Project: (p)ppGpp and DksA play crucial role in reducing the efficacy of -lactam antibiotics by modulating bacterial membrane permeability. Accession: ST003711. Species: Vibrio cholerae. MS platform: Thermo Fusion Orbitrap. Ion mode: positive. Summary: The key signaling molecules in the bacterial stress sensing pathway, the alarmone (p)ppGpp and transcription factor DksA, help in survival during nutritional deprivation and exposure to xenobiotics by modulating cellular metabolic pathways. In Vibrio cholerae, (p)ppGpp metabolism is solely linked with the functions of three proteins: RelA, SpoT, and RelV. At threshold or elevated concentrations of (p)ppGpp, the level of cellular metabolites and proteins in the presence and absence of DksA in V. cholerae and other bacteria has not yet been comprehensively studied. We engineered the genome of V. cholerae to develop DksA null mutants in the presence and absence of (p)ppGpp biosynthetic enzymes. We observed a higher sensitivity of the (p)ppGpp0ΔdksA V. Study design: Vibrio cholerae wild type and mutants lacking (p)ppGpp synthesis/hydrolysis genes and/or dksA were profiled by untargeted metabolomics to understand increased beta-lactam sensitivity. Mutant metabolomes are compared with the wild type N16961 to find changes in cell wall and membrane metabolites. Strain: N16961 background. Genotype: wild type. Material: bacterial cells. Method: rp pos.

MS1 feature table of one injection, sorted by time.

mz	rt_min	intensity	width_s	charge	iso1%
153.0068	7.22	5.8e3	11	-	-
110.0601	7.22	5.3e3	19	-	-
415.2539	7.25	4.5e4	7	-	-
552.9493	7.25	2.8e4	5	-	-
332.2180	7.25	1.9e4	14	-	-
174.1125	7.25	1.9e4	5	-	-
235.0941	7.25	1.7e4	12	-	-
128.1071	7.25	1.0e4	85	-	-
307.1127	7.25	6.7e3	30	-	-
129.0659	7.25	5.7e3	12	-	-
183.1015	7.28	1.8e4	21	-	-
183.0630	7.28	8.1e3	21	-	-
134.0380	7.28	7.0e3	51	-	-
249.1850	7.28	5.6e3	28	-	-
171.1744	7.28	5.2e3	18	-	-
185.0808	7.31	2.1e4	14	-	-
795.3412	7.31	2.0e4	7	-	-
279.1703	7.31	1.7e4	11	-	-
223.0957	7.31	5.4e3	28	-	-
392.2878	7.34	8.5e3	82	-	-
208.1777	7.34	7.2e3	131	-	-
141.0909	7.37	2.0e4	7	-	-
372.1057	7.37	1.3e4	28	-	-
137.0295	7.37	6.4e3	11	-	-
259.1905	7.37	6.3e3	27	-	-
203.1067	7.37	5.9e3	35	-	-
213.0734	7.40	2.9e4	18	-	-
215.1431	7.40	1.4e4	16	-	-
141.0659	7.40	8.6e3	140	-	-
271.1694	7.40	8.4e3	14	-	-
237.1851	7.40	5.8e3	27	-	-
86.0602	7.43	1.3e4	323	-	-
81.0529	7.43	8.1e3	82	-	-
255.1955	7.43	7.0e3	41	-	-
169.0487	7.43	6.9e3	9	-	-
159.1128	7.43	6.3e3	59	-	-
330.2388	7.46	4.3e4	7	-	-
217.1071	7.46	3.8e4	9	-	-
69.0700	7.46	2.4e4	350	-	-
247.0941	7.46	1.2e4	7	-	-
265.1046	7.46	1.1e4	11	-	-
152.0165	7.46	1.1e4	117	-	-
225.1122	7.46	9.9e3	25	-	-
279.1203	7.46	9.1e3	16	-	-
163.1481	7.46	6.4e3	57	-	-
194.1468	7.49	6.0e3	44	-	-
217.0472	7.52	3.1e4	9	-	-
182.0812	7.52	2.8e4	11	-	-
484.3130	7.52	2.4e4	5	-	-
195.0652	7.52	2.3e4	11	-	-
135.0233	7.52	1.3e4	259	-	-
198.0373	7.52	7.9e3	110	-	-
208.1180	7.52	7.2e3	12	-	-
185.0808	7.55	2.3e4	12	-	-
164.9771	7.55	6.7e3	14	-	-
141.0547	7.55	6.1e3	20	-	-
164.0803	7.55	5.9e3	19	-	-
229.1424	7.55	5.8e3	25	-	-
177.9924	7.55	5.8e3	23	-	-
302.1445	7.55	5.3e3	20	-	-
302.2075	7.58	9.2e3	9	-	-
151.9746	7.58	7.9e3	158	-	-
572.3292	7.61	1.9e4	7	-	-
191.0679	7.61	1.7e4	19	-	-
171.1014	7.61	1.3e4	18	-	-
129.0546	7.61	9.7e3	25	-	-
281.2476	7.61	8.9e3	142	-	-
153.0524	7.61	6.1e3	60	-	-
153.0911	7.64	3.7e4	34	-	-
342.2388	7.64	3.2e4	9	-	-
175.0730	7.64	1.5e4	9	-	-
400.2179	7.64	1.4e4	11	-	-
257.1388	7.64	1.2e4	14	-	-
188.1281	7.64	1.1e4	14	-	-
394.3470	7.64	7.1e3	144	-	-
279.2724	7.64	6.1e3	12	-	-
302.1720	7.67	1.0e4	218	-	-
221.0784	7.67	8.1e3	28	-	-
225.1851	7.67	7.8e3	112	-	-
305.2517	7.67	7.0e3	27	-	-
123.0917	7.67	5.1e3	21	-	-
164.1363	7.70	7.2e3	39	-	-
455.4072	7.70	5.7e3	18	-	-
88.0839	7.72	1.0e4	74	-	-
151.0752	7.72	9.6e3	12	-	-
179.1048	7.72	8.4e3	46	-	-
208.1777	7.72	6.5e3	28	-	-
179.0678	7.72	6.1e3	16	-	-
257.2111	7.72	5.3e3	12	-	-
197.0785	7.75	4.7e4	9	-	-
360.2130	7.75	3.7e4	7	-	-
175.0965	7.75	1.5e4	7	-	-
199.0965	7.75	1.2e4	21	-	-
212.0530	7.75	8.6e3	90	-	-
153.0071	7.75	7.3e3	18	-	-
189.1121	7.75	6.2e3	7	-	-
194.1387	7.81	1.6e4	7	-	-
112.1203	7.81	1.3e4	363	-	-
267.2320	7.81	7.2e3	23	-	-
226.1590	7.81	6.4e3	16	-	-
131.1067	7.84	2.8e4	9	-	-
218.0280	7.84	1.3e4	27	-	-
138.0550	7.84	1.0e4	154	-	-
105.0731	7.84	6.3e3	27	-	-
213.0733	7.84	5.5e3	12	-	-
477.1463	7.87	3.4e4	298	-	-
479.1433	7.87	9.6e3	12	-	-
129.0538	7.87	7.5e3	14	-	-
344.2544	7.90	3.6e4	9	-	-
193.0835	7.90	2.9e4	11	-	-
122.0094	7.90	1.1e4	21	-	-
143.0815	7.90	7.5e3	9	-	-
469.0990	7.90	6.3e3	14	-	-
136.1050	7.90	5.8e3	48	-	-
205.0471	7.93	2.4e4	9	-	-
195.0629	7.93	2.1e4	11	-	-
185.1172	7.93	1.7e4	23	-	-
137.0598	7.93	1.4e4	28	-	-
237.1120	7.93	9.0e3	14	-	-
163.1118	7.93	7.1e3	25	-	-
158.0125	7.93	6.9e3	34	-	-
253.2526	7.93	6.8e3	20	-	-
822.7059	7.96	3.3e4	7	3	155
207.0992	7.96	3.0e4	9	-	-
659.7251	7.96	2.9e4	11	2	86
271.1178	7.96	2.3e4	9	-	-
167.0701	7.96	1.3e4	16	-	-
317.2436	7.96	1.1e4	12	-	-
163.0730	7.96	8.0e3	18	-	-
373.1048	7.96	5.5e3	7	-	-
443.2865	7.99	4.7e4	7	-	-
247.0941	7.99	3.3e4	7	-	-
225.1123	7.99	2.6e4	7	-	-
293.0996	7.99	1.7e4	11	-	-
199.1328	7.99	1.1e4	89	-	-
223.0966	7.99	6.6e3	9	-	-
253.1073	8.02	1.2e4	9	-	-
211.0941	8.02	1.0e4	12	-	-
209.1155	8.02	8.3e3	30	-	-
329.1571	8.02	7.8e3	12	-	-
347.2041	8.05	2.5e4	7	-	-
142.0349	8.05	7.1e3	12	-	-
211.2056	8.05	6.0e3	21	-	-
141.0911	8.08	4.7e4	43	-	-
520.1391	8.08	7.9e3	25	-	-
201.0522	8.08	7.0e3	7	-	-
116.0165	8.08	5.8e3	9	-	-
358.2701	8.11	3.4e4	7	-	-
149.0961	8.11	2.7e4	11	-	-
153.0543	8.11	2.4e4	11	-	-
165.0758	8.11	1.6e4	9	-	-
181.0495	8.11	9.4e3	64	-	-
144.9482	8.11	7.2e3	48	-	-
104.0788	8.11	6.7e3	21	-	-
381.7266	8.14	3.2e4	7	-	-
181.0835	8.14	1.8e4	39	-	-
245.1859	8.14	1.7e4	7	-	-
520.7950	8.14	1.3e4	7	-	-
81.0171	8.14	7.5e3	83	-	-
229.1413	8.14	6.2e3	16	-	-
167.1066	8.17	3.6e4	14	-	-
164.1046	8.17	2.3e4	23	-	-
441.3073	8.17	2.2e4	7	-	-
205.0835	8.17	2.0e4	12	-	-
523.2724	8.17	9.0e3	7	-	-
282.2792	8.17	8.7e3	424	-	-
241.2037	8.20	3.0e4	7	-	-
183.1016	8.20	2.2e4	73	-	-
542.8080	8.20	1.8e4	9	-	-
244.2272	8.20	1.5e4	16	-	-
523.3037	8.20	9.8e3	7	-	-
564.8210	8.23	3.2e4	9	2	48
273.0734	8.23	2.7e4	7	-	-
273.1672	8.23	2.5e4	19	-	-
567.2988	8.23	1.8e4	11	2	75
545.2858	8.23	1.4e4	7	-	-
295.1653	8.23	9.5e3	9	-	-
229.0505	8.26	2.7e4	12	-	-
180.1594	8.26	2.6e4	7	-	-
251.0913	8.26	2.6e4	7	-	-
205.0471	8.26	2.5e4	9	-	-
183.0652	8.26	2.5e4	7	-	-
247.0854	8.26	2.0e4	7	-	-
545.3167	8.26	1.6e4	7	-	-
207.0685	8.26	1.4e4	9	-	-
250.2013	8.26	1.0e4	213	-	-
229.1432	8.26	9.8e3	20	-	-
145.1223	8.26	7.8e3	18	-	-
191.1042	8.29	3.8e4	9	-	-
586.8344	8.29	3.4e4	11	2	54
589.3123	8.29	1.9e4	9	-	-
567.3300	8.29	1.8e4	7	-	-
221.1169	8.29	1.1e4	39	-	-
172.9786	8.29	7.5e3	27	-	-
175.0965	8.29	6.9e3	9	-	-
608.8477	8.32	2.9e4	11	-	-
223.0940	8.32	2.8e4	7	-	-
611.3250	8.32	2.7e4	7	-	-
589.3433	8.32	1.9e4	7	-	-
189.0886	8.32	1.7e4	12	-	-
